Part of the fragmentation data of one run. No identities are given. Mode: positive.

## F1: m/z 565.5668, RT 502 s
184.8692|14.7
281.2798|19.0
282.2663|83.0
283.2714|31.8
299.2941|37.4
309.3186|13.7
310.2993|100.0
311.3059|21.3
327.3264|41.1
346.7840|9.9

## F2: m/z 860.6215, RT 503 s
86.0620|6.1
104.0762|39.8
184.0528|22.9
464.3466|5.4
482.3596|35.4
483.3570|13.5
484.3678|5.2
544.3157|12.2
842.5936|8.2
860.6205|100.0

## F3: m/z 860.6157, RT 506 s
104.0755|60.4
184.0530|37.0
437.1871|7.3
464.3414|10.7
482.3559|52.2
483.3593|22.4
544.3092|9.5
842.6141|6.7
843.6067|10.6
860.6196|100.0

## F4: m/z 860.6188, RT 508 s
104.0766|58.7
105.0807|9.2
184.0523|36.9
327.1296|7.2
447.2807|8.3
482.3558|74.2
483.3587|24.0
544.3162|9.4
842.6157|8.6
860.6160|100.0

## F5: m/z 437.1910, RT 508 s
90.9431|4.5
123.0544|4.1
184.8680|12.9
221.0938|6.9
235.1136|4.3
252.8632|4.6
304.1223|4.0
349.1855|5.4
435.1893|6.9
437.1894|100.0

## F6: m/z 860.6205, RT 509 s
104.0762|64.1
184.0527|52.6
447.2809|11.5
464.3484|7.9
482.3575|55.3
483.3646|22.2
544.3100|13.1
796.6082|7.7
842.6063|8.8
860.6152|100.0

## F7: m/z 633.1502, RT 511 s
184.8685|1.0
633.1501|100.0

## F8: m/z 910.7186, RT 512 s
104.0772|5.9
197.0580|4.9
202.9951|5.1
249.1339|6.7
478.7791|5.1
548.5260|5.2
575.2657|4.9
633.1506|6.6
634.1553|7.7
910.7184|100.0

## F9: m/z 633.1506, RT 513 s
90.9431|0.7
184.8688|2.6
225.0388|0.8
226.8686|0.7
255.1122|0.8
284.8005|1.0
333.2448|0.6
371.1541|0.8
633.1505|100.0

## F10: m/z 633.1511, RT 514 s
137.0681|2.0
140.0427|1.9
184.8666|6.8
221.1032|3.0
226.9347|1.8
237.0920|1.7
285.7990|2.1
305.1269|1.9
631.4632|2.7
633.1495|100.0

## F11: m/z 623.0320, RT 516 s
331.9423|9.5
393.9634|19.2
413.9710|12.8
415.9663|13.6
455.9831|17.5
475.9895|18.6
477.9853|29.9
540.0041|81.4
558.0168|26.2
623.0317|100.0

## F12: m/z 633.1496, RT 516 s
184.8673|12.1
193.0678|5.1
223.8667|3.1
284.8053|3.8
353.2696|2.9
393.2003|4.0
553.3138|3.3
633.1504|100.0

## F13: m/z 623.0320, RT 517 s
393.9636|16.7
413.9701|9.7
415.9664|9.6
455.9819|14.9
475.9897|14.5
477.9857|30.2
540.0039|74.2
541.0045|8.5
558.0170|24.0
623.0310|100.0

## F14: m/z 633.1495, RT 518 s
107.9353|5.1
146.8890|4.4
184.8659|6.0
242.8307|4.6
284.8061|4.0
375.2025|3.9
400.7462|4.5
631.4559|5.2
631.5499|3.8
633.1522|100.0

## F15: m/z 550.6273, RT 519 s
82.9106|2.6
184.8695|8.1
193.0707|2.7
223.0774|2.8
265.0911|2.8
304.2235|2.8
491.2874|2.6
548.6160|2.4
550.6279|100.0

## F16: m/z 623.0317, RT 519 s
331.9433|12.1
393.9642|18.1
413.9727|11.8
415.9673|12.7
455.9826|15.2
475.9904|17.9
477.9847|33.8
540.0045|88.7
558.0157|24.9
623.0323|100.0

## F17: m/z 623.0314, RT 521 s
331.9435|13.8
393.9622|19.3
413.9725|13.5
415.9671|11.6
455.9826|17.4
475.9905|19.1
477.9848|29.1
540.0039|88.6
558.0145|30.9
623.0325|100.0

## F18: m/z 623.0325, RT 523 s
393.9637|14.8
413.9715|10.7
415.9673|10.5
455.9818|14.3
475.9892|18.2
477.9863|31.8
540.0037|75.2
541.0084|10.2
558.0151|25.0
623.0313|100.0

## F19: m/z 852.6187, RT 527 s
113.1034|7.2
128.1152|13.2
169.1718|13.6
184.0520|69.1
667.6032|100.0
668.6072|37.7
669.6154|12.1
848.7156|10.9
849.7202|17.1
850.7150|19.4

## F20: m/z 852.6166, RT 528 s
99.0850|7.4
128.1160|11.2
184.0519|82.9
184.8678|8.9
667.6053|100.0
668.6077|52.4
669.6193|14.1
848.7093|11.0
849.7244|11.8
850.7115|17.0

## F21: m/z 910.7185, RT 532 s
80.9135|5.4
104.0766|20.9
284.8003|4.8
309.1162|4.8
448.7021|4.3
723.5903|5.8
825.5097|3.8
907.7921|6.2
908.7516|3.9
910.7171|100.0

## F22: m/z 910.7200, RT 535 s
104.0767|8.6
132.0757|9.5
195.0799|3.5
259.1568|4.9
284.7998|4.6
446.7097|3.8
452.2512|3.6
575.2630|4.7
907.6317|3.5
910.7182|100.0

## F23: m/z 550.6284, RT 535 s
182.8703|1.9
184.8687|9.7
202.8808|1.8
209.0608|1.7
284.8047|1.8
296.3120|2.4
298.3358|2.0
333.1924|2.3
548.3693|1.8
550.6266|100.0

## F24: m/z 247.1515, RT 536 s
106.0547|5.3
107.0296|10.7
124.0598|100.0
125.0629|10.2
135.9428|4.9
148.0612|36.8
149.0622|5.4
164.9389|6.1
165.0909|5.7
166.0913|5.6

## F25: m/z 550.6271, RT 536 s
163.0520|1.6
184.8698|6.9
279.1444|1.6
284.8031|1.7
285.8024|1.7
296.2499|1.8
298.3326|4.4
346.7808|3.4
463.2137|1.8
550.6276|100.0

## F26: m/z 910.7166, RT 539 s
104.0766|12.4
105.0806|3.9
230.9285|3.8
284.8012|5.9
352.7976|3.6
437.1888|4.5
667.6068|4.2
907.7748|3.5
908.8027|3.7
910.7172|100.0

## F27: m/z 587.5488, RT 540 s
158.9435|3.3
184.8676|9.1
284.8022|11.3
285.7983|4.0
346.7792|3.6
347.7787|3.8
353.2614|4.8
527.4417|3.1
529.4177|3.5
587.5485|100.0

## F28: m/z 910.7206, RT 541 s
104.0765|8.9
284.7998|3.2
296.9852|3.5
335.1122|3.6
451.2473|6.2
484.2529|3.3
575.2705|3.9
907.7957|3.0
908.7609|4.6
910.7206|100.0

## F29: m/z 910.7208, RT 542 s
104.0770|10.5
184.8675|5.1
284.8073|3.8
290.0899|3.4
311.1011|3.1
347.2480|3.1
451.2470|3.0
908.5266|3.5
908.7484|3.1
910.7189|100.0

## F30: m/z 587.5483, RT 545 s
123.0126|4.2
184.8687|15.7
250.1641|11.0
252.8613|4.9
269.8549|4.7
284.7948|4.1
341.2026|4.6
558.0111|6.0
585.4835|9.6
587.5473|100.0

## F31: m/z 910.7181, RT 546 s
104.0774|5.7
132.0741|3.6
184.8748|3.0
266.0944|3.1
284.7966|5.9
347.7899|3.0
576.2847|3.1
667.5994|4.0
907.7804|5.0
910.7177|100.0

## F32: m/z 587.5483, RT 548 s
124.0565|2.8
158.9394|4.4
184.8679|11.9
223.0716|3.0
253.1250|2.9
346.7805|3.8
421.3242|3.6
558.0225|3.4
585.4741|3.8
587.5477|100.0

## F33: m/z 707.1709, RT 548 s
137.0344|0.6
167.0333|0.7
200.9341|0.7
355.0641|1.5
356.0615|1.2
369.1953|0.9
446.7040|0.7
644.0125|1.8
704.5145|0.6
707.1712|100.0

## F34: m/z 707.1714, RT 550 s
184.8698|0.9
281.0420|0.6
284.7985|1.8
296.8558|0.6
299.0526|0.7
357.0541|0.7
437.1835|0.8
644.0088|0.8
704.8121|0.6
707.1714|100.0

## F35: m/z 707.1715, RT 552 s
184.8665|3.2
193.0597|2.7
200.9395|1.8
237.0902|1.8
284.8007|4.3
299.0522|1.8
437.1924|2.0
446.7084|1.8
644.0145|8.7
707.1700|100.0

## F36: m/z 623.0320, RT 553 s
393.9642|18.6
413.9709|14.9
415.9657|11.7
455.9838|17.0
475.9905|18.0
477.9861|35.8
540.0042|85.1
541.0063|9.8
558.0148|32.0
623.0319|100.0

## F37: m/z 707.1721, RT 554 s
107.9355|4.9
184.8644|10.0
284.8062|5.1
346.7867|5.6
405.2904|5.8
437.1849|5.6
644.0042|6.4
645.0198|5.3
705.5077|4.8
707.1693|100.0

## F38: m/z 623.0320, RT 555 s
331.9433|10.7
393.9635|17.7
413.9729|11.0
455.9832|17.2
475.9896|19.1
477.9854|32.2
540.0043|82.2
541.0071|12.0
558.0154|24.9
623.0322|100.0

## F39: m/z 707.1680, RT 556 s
184.8657|6.5
200.9328|8.5
249.0730|5.9
265.1175|6.9
284.8028|13.6
286.7962|5.9
704.8184|7.1
705.4249|6.2
705.5106|4.9
707.1732|100.0

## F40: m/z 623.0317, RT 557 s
331.9445|8.3
393.9635|16.0
413.9700|11.6
415.9655|11.5
455.9825|15.4
475.9900|19.5
477.9852|30.6
540.0037|81.2
558.0153|24.8
623.0320|100.0

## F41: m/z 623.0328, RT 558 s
393.9637|19.6
413.9704|11.9
415.9654|11.3
455.9826|15.4
475.9892|17.2
477.9868|34.2
540.0049|82.3
541.0081|11.3
558.0159|26.8
623.0312|100.0

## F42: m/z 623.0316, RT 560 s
393.9633|15.3
413.9705|11.5
415.9661|11.0
455.9821|15.4
475.9885|20.3
477.9852|31.3
540.0043|84.3
541.0052|10.1
558.0163|28.0
623.0316|100.0

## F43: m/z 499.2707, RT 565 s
90.9433|5.2
163.8863|5.2
184.8716|8.8
195.0776|7.1
284.8034|14.0
325.1564|6.3
346.7712|5.2
497.2672|7.8
497.3732|11.1
499.2716|100.0

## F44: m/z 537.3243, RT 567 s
253.0275|53.9
282.2680|14.5
309.0934|79.9
310.0963|17.8
327.1054|7.4
365.1607|87.4
366.1616|25.8
421.2233|14.9
499.2711|100.0
500.2734|20.5

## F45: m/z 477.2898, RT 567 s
184.8689|18.1
219.0783|6.3
253.0264|100.0
254.0309|11.1
309.0952|32.5
310.0965|8.8
327.1135|8.0
365.1586|20.9
366.1622|10.3
475.2957|8.3

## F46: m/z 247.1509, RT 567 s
80.9144|6.9
83.0252|7.9
124.0592|100.0
125.0595|5.6
135.9510|6.0
148.0651|11.2
149.0653|7.3
165.0909|14.0
189.0967|5.9
215.0922|5.0

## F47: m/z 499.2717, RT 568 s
107.9366|6.8
132.9604|7.5
181.0626|12.8
184.8671|16.3
207.0469|6.7
223.0778|6.6
237.0984|7.4
497.2358|8.2
497.2734|13.4
499.2744|100.0

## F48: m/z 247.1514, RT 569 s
83.0223|7.8
117.9309|5.0
118.9499|5.7
124.0584|100.0
125.0652|6.3
134.9441|5.8
136.0298|5.6
148.0626|34.4
165.0906|15.8
228.1071|4.7

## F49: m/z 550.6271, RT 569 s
123.0159|1.3
179.0854|1.2
184.8678|2.8
249.0578|1.2
265.0934|1.6
298.3325|2.8
335.1688|1.6
351.0026|1.3
391.2078|1.2
550.6272|100.0

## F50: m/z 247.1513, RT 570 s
83.0272|3.0
107.0287|3.3
124.0592|100.0
125.0488|3.6
148.0622|26.8
149.0650|3.7
163.0834|3.4
165.0899|14.4
190.0777|3.4

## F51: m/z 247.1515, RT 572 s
80.9144|8.0
107.0310|10.3
124.0590|100.0
134.9433|3.7
148.0618|19.4
165.0904|10.7
232.8547|3.5

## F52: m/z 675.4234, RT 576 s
123.0146|3.5
184.8710|1.9
253.1254|2.1
263.1042|2.1
284.8012|4.0
339.1812|4.0
343.2090|2.6
357.1991|1.9
673.5112|4.9
675.4244|100.0

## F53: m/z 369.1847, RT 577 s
121.0353|18.5
179.0787|24.7
184.8690|100.0
187.0511|18.0
205.0714|18.9
208.0656|15.6
209.0641|25.8
223.0726|24.7
251.1108|20.3
367.1548|16.6

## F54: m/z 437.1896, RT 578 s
123.0141|5.2
184.8670|19.7
195.0805|5.3
209.0562|6.5
237.0906|4.9
281.1250|5.4
331.1765|5.0
435.1919|8.7
435.2180|10.0
437.1883|100.0

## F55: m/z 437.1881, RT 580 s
179.0485|6.2
184.8697|13.0
209.0604|6.5
252.8655|5.6
267.1028|9.8
303.1075|6.7
347.1711|5.3
377.1492|5.5
435.2427|5.4
437.1884|100.0

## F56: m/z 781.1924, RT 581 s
107.9366|1.7
146.9587|1.5
181.0650|1.9
251.1073|1.5
284.8018|2.5
355.0622|1.4
356.0610|1.6
357.0549|1.7
778.6864|1.4
781.1898|100.0

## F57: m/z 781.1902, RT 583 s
216.9035|0.6
223.0503|0.7
301.0507|0.8
355.0592|0.9
357.0628|1.0
437.1880|0.6
778.6964|0.5
779.5053|0.6
781.1902|100.0

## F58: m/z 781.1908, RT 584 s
221.0623|2.1
284.8047|4.1
309.1672|2.1
342.7626|2.3
437.1855|2.3
447.2784|2.2
723.5482|2.4
778.6920|2.8
779.5071|3.3
781.1907|100.0

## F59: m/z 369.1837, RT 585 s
133.0748|39.8
137.0329|37.6
181.0585|53.4
182.0679|38.0
184.8689|95.4
185.8684|46.6
209.0580|47.1
237.0931|100.0
323.1270|41.6
367.1677|92.7

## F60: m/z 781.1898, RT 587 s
184.8675|4.7
223.0726|4.7
226.9333|5.8
284.7995|8.0
342.7640|4.8
393.1779|6.4
437.1915|6.5
438.1888|5.0
736.6840|5.1
781.1890|100.0

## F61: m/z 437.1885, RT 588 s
123.0142|9.4
177.0650|9.3
184.8661|18.5
193.0647|7.4
207.0750|8.7
237.0943|13.1
321.1340|8.6
435.1840|7.9
435.2344|8.8
437.1896|100.0

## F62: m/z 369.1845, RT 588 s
121.0350|43.1
123.0131|85.1
181.0627|26.1
183.0416|48.6
184.8677|100.0
223.0765|24.9
295.1375|45.3
309.1605|27.4
337.1117|26.4
367.2033|34.0

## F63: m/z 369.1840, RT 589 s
111.0145|45.0
123.0154|50.3
181.0624|77.7
183.0424|60.2
184.8682|100.0
209.0562|65.5
223.0719|55.5
284.9961|54.9
311.1319|47.9
367.1675|59.0

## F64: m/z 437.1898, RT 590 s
123.0142|4.9
181.0597|5.7
184.8689|16.5
221.0988|8.0
237.0896|4.4
279.1162|4.3
375.1717|4.2
435.1878|8.1
435.2177|9.3
437.1891|100.0

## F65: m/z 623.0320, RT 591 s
393.9634|17.1
413.9714|10.4
415.9662|11.7
455.9844|16.8
475.9902|19.4
477.9857|32.7
540.0047|80.1
541.0063|11.9
558.0139|28.6
623.0322|100.0

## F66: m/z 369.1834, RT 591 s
95.0164|17.4
123.0132|35.2
184.8689|100.0
191.0553|30.5
197.0617|25.1
237.0959|23.5
295.1379|24.4
312.3127|19.3
367.1632|24.2
369.1872|76.3

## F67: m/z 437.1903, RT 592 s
123.0112|5.9
179.0466|8.2
184.8687|9.5
205.0641|5.9
209.0596|8.6
235.0765|6.1
434.2552|7.1
435.2244|5.9
435.2563|6.5
437.1876|100.0

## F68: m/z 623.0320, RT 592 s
351.9508|9.1
393.9645|17.5
413.9691|10.5
415.9662|9.4
455.9829|15.9
475.9914|16.6
477.9857|31.9
540.0035|82.2
558.0148|31.7
623.0317|100.0

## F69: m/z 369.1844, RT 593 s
123.0145|74.2
181.0595|37.6
184.8661|83.1
195.0787|56.7
237.0930|84.4
255.1115|36.0
279.1055|38.2
309.1157|49.4
367.1639|49.1
369.1896|100.0

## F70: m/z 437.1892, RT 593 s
123.0127|6.6
163.0466|5.9
184.8701|24.2
209.0599|10.5
265.0901|5.3
267.1067|15.0
379.2024|5.4
435.2218|7.1
435.2854|6.4
437.1882|100.0

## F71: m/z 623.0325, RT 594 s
393.9631|13.2
413.9694|11.3
415.9667|12.7
455.9826|17.4
475.9891|16.8
477.9858|31.8
540.0036|86.4
541.0071|9.3
558.0137|24.0
623.0311|100.0

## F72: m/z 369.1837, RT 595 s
123.0137|41.9
179.0511|31.8
179.0815|37.6
181.0613|29.4
184.8680|100.0
221.0638|27.5
223.0729|39.4
237.0927|85.6
255.1153|28.4
367.1647|30.9

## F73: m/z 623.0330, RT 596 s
331.9435|10.5
393.9642|16.5
413.9709|13.4
415.9662|8.8
455.9844|16.3
475.9895|21.6
477.9851|32.7
540.0041|91.0
558.0148|25.7
623.0323|100.0

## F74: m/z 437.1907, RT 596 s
181.0616|6.1
184.8680|10.9
203.0847|5.9
209.0609|7.5
251.1090|6.1
267.1076|7.0
293.1234|6.4
435.1919|8.7
435.2317|12.2
437.1910|100.0

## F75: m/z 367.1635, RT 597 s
97.0336|32.6
111.0517|44.9
123.0125|42.3
179.0466|99.4
184.8680|98.7
193.0609|60.9
223.0752|54.7
237.0937|66.5
365.1859|100.0
367.1603|37.5

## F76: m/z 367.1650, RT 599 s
123.0133|100.0
179.0813|76.0
183.0417|67.3
184.8668|66.9
195.0786|63.0
237.0936|77.9
307.1380|67.8
365.1479|89.5
365.1899|71.6
367.1649|96.6

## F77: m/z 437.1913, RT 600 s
123.0121|7.9
177.0676|6.4
184.8677|6.8
191.0454|7.5
207.0795|7.2
223.0819|6.5
237.0925|7.6
252.8599|6.7
267.1066|12.7
437.1888|100.0

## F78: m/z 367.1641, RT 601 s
123.0149|61.2
179.0491|74.5
184.8679|55.9
223.0798|60.1
237.0936|65.8
305.1205|49.0
307.1050|46.0
307.1425|66.9
365.1469|100.0
367.1647|47.5

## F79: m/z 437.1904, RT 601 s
184.8676|12.3
209.0597|14.7
223.0773|7.3
237.0958|8.9
249.0932|9.8
267.1079|7.8
379.2019|8.3
435.1879|8.4
435.2584|11.1
437.1887|100.0

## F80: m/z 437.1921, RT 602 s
123.0136|6.3
184.8660|5.8
193.0638|10.5
207.0809|5.5
251.1175|5.4
265.0894|5.9
267.1066|6.8
295.1023|5.9
435.1966|7.6
437.1889|100.0

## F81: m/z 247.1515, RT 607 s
93.0281|5.6
107.0303|6.8
116.9251|7.6
124.0586|100.0
125.0606|7.1
148.0628|21.5
165.0908|20.8
169.9393|6.1
184.9569|5.5
245.0921|5.1

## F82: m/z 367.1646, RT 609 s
123.0121|93.8
181.0597|81.8
183.0429|64.9
209.0587|54.2
223.0777|88.9
237.0929|68.0
309.1174|43.1
309.1544|40.0
365.1371|42.8
365.1819|100.0

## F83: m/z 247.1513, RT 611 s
80.9125|7.4
116.9447|6.7
119.9271|7.4
120.9403|4.5
124.0582|100.0
125.0651|10.9
135.9287|8.1
136.9595|7.3
148.0629|28.0

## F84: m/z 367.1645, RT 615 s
123.0127|60.6
179.0450|65.4
181.0656|84.9
193.0609|69.5
197.0578|58.9
209.0650|57.5
237.0943|100.0
365.1467|89.7
365.1873|53.1
367.1639|75.0

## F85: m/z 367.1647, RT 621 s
123.0134|100.0
167.0486|49.8
179.0857|61.6
181.0608|62.6
223.0735|52.0
249.0925|51.6
279.1407|64.7
307.1387|69.7
365.1872|73.3
367.1631|87.2

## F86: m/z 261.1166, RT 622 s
90.9470|5.5
115.9310|6.5
261.1153|100.0

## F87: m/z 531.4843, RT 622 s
90.9429|3.9
181.0616|2.5
197.0592|5.5
255.1071|2.7
269.1197|2.3
279.1053|3.3
529.3110|3.4
529.4106|5.0
529.4597|9.1
531.4846|100.0

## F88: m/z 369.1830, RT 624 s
121.0322|37.4
123.0123|64.0
179.0458|48.1
181.0596|43.7
184.8661|51.7
197.0587|40.9
223.0742|55.8
237.0924|100.0
367.1742|54.7
367.1964|69.0

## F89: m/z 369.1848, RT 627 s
123.0144|100.0
179.0458|28.1
181.0605|53.7
195.0838|30.0
221.0954|30.0
237.0930|62.7
249.0951|28.1
295.1407|43.6
367.1650|58.3
367.2064|33.0

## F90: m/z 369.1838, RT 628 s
123.0114|79.1
181.0624|49.9
193.0636|38.8
204.0407|43.6
223.0775|46.3
237.0919|100.0
281.1232|39.1
293.1201|41.5
367.1606|69.6
367.2036|40.6

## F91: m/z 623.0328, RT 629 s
393.9661|16.7
413.9708|11.7
455.9828|9.4
475.9849|14.5
477.9866|32.1
540.0060|97.2
541.0059|10.8
558.0160|22.0
621.4127|6.8
623.0322|100.0

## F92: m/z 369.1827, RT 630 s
121.0360|63.6
123.0136|100.0
165.0343|75.1
181.0598|67.5
209.0565|81.3
221.0970|94.3
223.0736|62.2
237.0951|83.3
295.1361|60.8
367.2012|74.2

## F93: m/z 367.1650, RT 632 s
121.0341|86.9
179.0839|65.9
193.0630|45.7
195.0789|56.5
237.0943|95.1
293.1242|45.7
307.1368|100.0
309.1199|82.8
365.1752|85.8
367.1688|82.8

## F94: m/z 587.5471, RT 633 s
123.0135|3.6
181.0601|2.4
193.0622|2.6
209.0604|3.8
237.0943|3.1
279.1055|1.8
341.1490|2.3
585.4446|12.8
585.5063|4.9
587.5478|100.0

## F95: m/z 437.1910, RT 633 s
181.0605|6.0
193.0645|6.7
209.0579|7.1
237.0940|7.1
251.0772|6.5
251.1117|6.6
267.1032|5.4
303.1071|6.1
435.2049|7.1
437.1868|100.0

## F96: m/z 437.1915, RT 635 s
177.0673|6.9
181.0621|11.1
193.0626|6.5
209.0545|5.9
235.0789|6.8
237.0977|8.1
267.1097|5.2
303.1086|7.1
435.2297|7.4
437.1868|100.0

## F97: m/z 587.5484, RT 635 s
123.0146|2.1
223.0811|2.1
267.1084|3.1
293.1217|2.0
295.1352|2.4
501.3415|2.7
585.2833|2.7
585.4936|4.0
585.5176|5.1
587.5477|100.0

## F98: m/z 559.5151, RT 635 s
123.0122|4.6
177.0684|3.7
235.1153|2.7
237.0938|2.6
255.1053|2.9
295.1415|2.8
557.3021|4.1
557.4445|5.8
557.4822|10.1
559.5146|100.0

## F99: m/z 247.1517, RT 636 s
76.8979|5.9
107.0298|10.2
118.9427|12.8
124.0595|100.0
133.9345|9.1
135.9479|6.2
136.9368|7.9
137.9451|6.1
148.0624|28.9
165.0897|18.5

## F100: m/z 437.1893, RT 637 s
123.0140|12.8
181.0601|4.6
184.8682|4.4
209.0575|19.0
237.0924|6.8
267.1038|4.9
293.1260|5.4
307.1437|5.2
435.2001|8.2
437.1880|100.0

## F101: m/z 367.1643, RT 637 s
107.0544|44.2
163.0514|49.2
181.0631|58.0
184.8686|68.0
223.0770|53.9
237.0958|62.4
279.1067|44.5
293.1266|60.8
365.1852|100.0
367.1668|67.4

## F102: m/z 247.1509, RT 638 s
83.0253|5.9
107.0274|6.5
114.9530|6.1
117.9298|5.5
124.0587|100.0
134.9419|12.0
135.9452|5.5
137.9484|5.4
148.0633|19.7
168.9522|5.7

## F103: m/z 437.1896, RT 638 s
123.0131|6.6
177.0666|8.9
207.0772|5.2
209.0614|6.3
237.0932|7.9
295.1445|5.8
377.1826|7.1
435.2033|6.2
435.2782|4.8
437.1884|100.0

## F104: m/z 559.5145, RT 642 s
137.0308|2.9
158.9436|3.1
177.0660|3.0
181.0618|3.4
184.8701|2.8
195.0802|2.9
255.1020|3.0
557.3318|3.0
557.4856|7.3
559.5153|100.0

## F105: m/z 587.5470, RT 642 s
158.9419|3.1
164.0541|3.5
195.0785|2.2
197.0569|3.6
221.0587|2.4
221.0968|2.3
585.3454|2.5
585.4406|3.0
585.5209|5.8
587.5472|100.0

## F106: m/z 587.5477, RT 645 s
123.0140|3.6
181.0625|2.0
239.1067|2.1
249.0951|2.0
267.1090|3.2
585.2417|2.0
585.3317|2.8
585.4489|12.8
585.5319|2.6
587.5468|100.0

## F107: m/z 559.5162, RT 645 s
123.0128|3.9
139.0467|3.3
158.9394|5.6
181.0615|4.9
195.0784|2.6
216.9059|2.4
357.1899|2.7
557.4375|4.0
557.4991|28.9
559.5171|100.0

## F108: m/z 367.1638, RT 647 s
123.0133|56.5
179.0450|37.1
191.0481|36.4
193.0650|30.4
209.0599|30.9
223.0757|43.2
237.0958|39.6
365.1469|37.3
365.1880|100.0
367.1669|51.7

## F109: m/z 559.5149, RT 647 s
90.9442|6.2
123.0149|5.0
158.9411|2.6
181.0642|2.4
197.0580|5.4
223.0757|2.5
239.1082|3.0
557.3234|3.8
557.4991|25.1
559.5139|100.0

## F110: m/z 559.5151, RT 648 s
123.0146|4.8
132.9614|3.8
197.0557|2.8
217.0255|3.7
237.0966|2.7
253.0869|2.5
557.3545|3.6
557.4169|3.2
557.4957|12.0
559.5154|100.0

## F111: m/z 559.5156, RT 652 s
123.0129|3.1
181.0624|3.3
197.0580|2.9
219.0819|2.3
226.9337|2.3
239.1055|3.2
253.1288|2.3
557.4333|2.2
557.4963|6.3
559.5148|100.0

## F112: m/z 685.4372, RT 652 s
209.0577|5.4
226.9393|3.5
237.0935|3.0
257.9435|3.0
323.1355|3.1
369.1647|3.2
437.1831|3.2
683.3432|5.2
683.4001|3.6
685.4352|100.0

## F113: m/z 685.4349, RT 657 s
123.0156|2.2
195.0778|1.8
223.0741|1.8
343.2119|2.1
395.2086|1.9
437.1916|2.3
683.3661|2.2
683.4258|2.2
683.6126|2.3
685.4374|100.0

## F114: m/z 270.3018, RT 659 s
184.1924|4.2
186.2031|50.8
187.2040|3.9
204.0422|10.8
226.2361|16.5
227.2403|5.9
230.1241|5.2
270.3025|100.0

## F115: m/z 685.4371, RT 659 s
685.4371|100.0

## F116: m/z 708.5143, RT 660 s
439.1976|13.9
495.2636|77.9
496.2672|28.0
551.3273|100.0
552.3304|38.7
607.3906|92.8
608.3939|47.2
663.4537|84.1
664.4575|36.7
665.4605|8.9

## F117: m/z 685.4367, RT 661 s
685.4365|100.0

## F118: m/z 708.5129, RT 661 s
439.1973|14.4
495.2623|79.9
496.2668|24.3
551.3268|96.0
552.3292|36.5
607.3902|100.0
608.3940|37.9
663.4539|72.0
664.4573|39.4
665.4595|9.1

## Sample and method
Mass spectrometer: maXis
Preparation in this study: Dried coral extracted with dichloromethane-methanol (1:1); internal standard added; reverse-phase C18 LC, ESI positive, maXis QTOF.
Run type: standard
Extract: dichloromethane-methanol (1:1)
Method: C18 reverse phase, ESI positive, maXis
Project: Sarcophyton coral samples from Palau
Keywords: coral
